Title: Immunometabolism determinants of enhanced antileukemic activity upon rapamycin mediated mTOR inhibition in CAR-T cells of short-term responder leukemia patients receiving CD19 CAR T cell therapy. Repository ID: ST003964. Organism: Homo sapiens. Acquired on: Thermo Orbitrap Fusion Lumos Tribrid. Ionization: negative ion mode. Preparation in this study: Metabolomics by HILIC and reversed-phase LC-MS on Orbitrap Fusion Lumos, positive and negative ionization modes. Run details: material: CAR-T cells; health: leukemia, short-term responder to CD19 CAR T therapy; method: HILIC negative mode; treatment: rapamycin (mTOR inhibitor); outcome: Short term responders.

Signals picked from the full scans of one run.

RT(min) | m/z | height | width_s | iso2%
5.78 | 112.990 | 1.0e5 | 37 | -
5.79 | 728.561 | 1.4e5 | 20 | -
5.80 | 371.066 | 6.0e4 | 117 | -
5.82 | 122.980 | 6.6e4 | 30 | -
5.82 | 776.582 | 5.0e4 | 27 | -
5.82 | 315.075 | 5.0e4 | 180 | -
5.82 | 208.984 | 4.4e4 | 120 | -
5.84 | 123.979 | 1.6e5 | 127 | -
5.84 | 788.525 | 1.1e5 | 17 | -
5.84 | 727.548 | 4.6e4 | 21 | -
5.85 | 140.986 | 3.2e5 | 60 | -
5.85 | 724.527 | 2.2e5 | 34 | -
5.85 | 795.576 | 1.0e5 | 13 | -
5.85 | 116.934 | 8.6e4 | 13 | -
5.85 | 72.009 | 7.9e4 | 67 | -
5.85 | 462.136 | 4.6e4 | 30 | -
5.86 | 234.158 | 4.5e4 | 131 | -
5.87 | 121.030 | 3.4e5 | 3 | -
5.88 | 790.561 | 2.9e5 | 19 | -
5.88 | 794.575 | 2.1e5 | 15 | -
5.88 | 341.966 | 1.4e5 | 126 | -
5.88 | 778.598 | 1.3e5 | 11 | -
5.89 | 764.525 | 3.5e5 | 14 | -
5.93 | 288.009 | 9.0e4 | 13 | -
5.96 | 114.921 | 4.7e4 | 4 | -
5.97 | 700.530 | 4.6e5 | 21 | -
5.97 | 123.020 | 9.4e4 | 45 | -
5.97 | 718.540 | 5.1e4 | 15 | -
5.98 | 144.030 | 1.8e5 | 67 | -
5.99 | 112.989 | 1.2e5 | 35 | -
5.99 | 112.981 | 6.1e4 | 6 | -
6.00 | 112.040 | 4.6e4 | 251 | -
6.01 | 698.514 | 6.5e4 | 18 | -
6.02 | 762.509 | 1.6e5 | 14 | -
6.02 | 116.934 | 9.9e4 | 12 | -
6.02 | 122.981 | 5.5e4 | 26 | -
6.02 | 132.929 | 4.9e4 | 73 | -
6.04 | 226.012 | 8.4e4 | 44 | -
6.04 | 253.031 | 5.3e4 | 51 | -
6.06 | 114.921 | 5.2e4 | 15 | -
